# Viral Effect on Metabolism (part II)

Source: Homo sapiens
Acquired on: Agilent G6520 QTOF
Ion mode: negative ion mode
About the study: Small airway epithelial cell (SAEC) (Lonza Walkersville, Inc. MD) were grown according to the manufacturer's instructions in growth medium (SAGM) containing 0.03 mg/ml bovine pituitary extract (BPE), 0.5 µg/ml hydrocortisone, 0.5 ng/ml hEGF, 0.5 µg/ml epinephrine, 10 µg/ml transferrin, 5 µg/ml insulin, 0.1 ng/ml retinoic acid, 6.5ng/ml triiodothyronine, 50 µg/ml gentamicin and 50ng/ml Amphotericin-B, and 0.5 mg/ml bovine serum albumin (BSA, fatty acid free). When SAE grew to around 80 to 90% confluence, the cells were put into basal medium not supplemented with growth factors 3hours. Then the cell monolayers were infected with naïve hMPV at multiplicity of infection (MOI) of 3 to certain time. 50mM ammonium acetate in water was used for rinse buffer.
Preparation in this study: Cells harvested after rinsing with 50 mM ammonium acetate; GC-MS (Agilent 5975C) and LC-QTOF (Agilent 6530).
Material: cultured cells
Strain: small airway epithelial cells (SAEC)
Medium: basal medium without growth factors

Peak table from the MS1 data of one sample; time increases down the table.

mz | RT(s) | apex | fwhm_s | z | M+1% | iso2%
1037.072 | 254 | 1.5e3 | 61 | - | - | -
331.138 | 254 | 1.2e3 | 19 | - | - | -
344.158 | 255 | 3.6e3 | 61 | - | - | -
355.151 | 255 | 2.9e3 | 31 | - | - | -
174.048 | 255 | 2.3e3 | 18 | - | - | -
420.138 | 255 | 2.0e3 | 38 | - | - | -
433.309 | 255 | 1.6e3 | 9 | - | - | -
427.128 | 255 | 1.2e3 | 41 | - | - | -
205.054 | 256 | 3.0e3 | 127 | - | - | -
262.073 | 256 | 2.3e3 | 45 | - | - | -
88.041 | 256 | 2.1e3 | 92 | - | - | -
273.104 | 256 | 1.9e3 | 39 | - | - | -
383.120 | 256 | 1.4e3 | 39 | - | - | -
482.260 | 256 | 1.3e3 | 22 | - | - | -
269.129 | 257 | 2.5e3 | 16 | - | - | -
248.049 | 257 | 2.2e3 | 26 | - | - | -
458.189 | 257 | 2.0e3 | 38 | - | - | -
222.038 | 257 | 1.7e3 | 47 | - | - | -
386.126 | 257 | 1.4e3 | 23 | - | - | -
416.266 | 257 | 1.4e3 | 73 | - | - | -
174.956 | 258 | 1.4e3 | 49 | - | - | -
136.937 | 259 | 2.3e3 | 178 | - | - | -
334.140 | 259 | 1.7e3 | 11 | - | - | -
347.104 | 259 | 1.4e3 | 14 | - | - | -
367.105 | 259 | 1.4e3 | 12 | - | - | -
220.065 | 260 | 3.2e3 | 62 | - | - | -
291.102 | 260 | 3.2e3 | 48 | - | - | -
152.042 | 260 | 3.2e3 | 33 | - | - | -
345.091 | 260 | 2.4e3 | 29 | - | - | -
414.251 | 260 | 1.2e3 | 42 | - | - | -
248.046 | 261 | 2.5e3 | 12 | - | - | -
397.155 | 261 | 1.5e3 | 13 | - | - | -
377.188 | 261 | 1.2e3 | 27 | - | - | -
410.191 | 262 | 2.4e3 | 12 | - | - | -
330.079 | 262 | 2.3e3 | 55 | - | - | -
388.128 | 262 | 2.2e3 | 44 | - | - | -
230.986 | 262 | 1.6e3 | 15 | - | - | -
326.129 | 262 | 1.5e3 | 26 | - | - | -
210.074 | 262 | 1.2e3 | 9 | - | - | -
317.097 | 262 | 1.2e3 | 24 | - | - | -
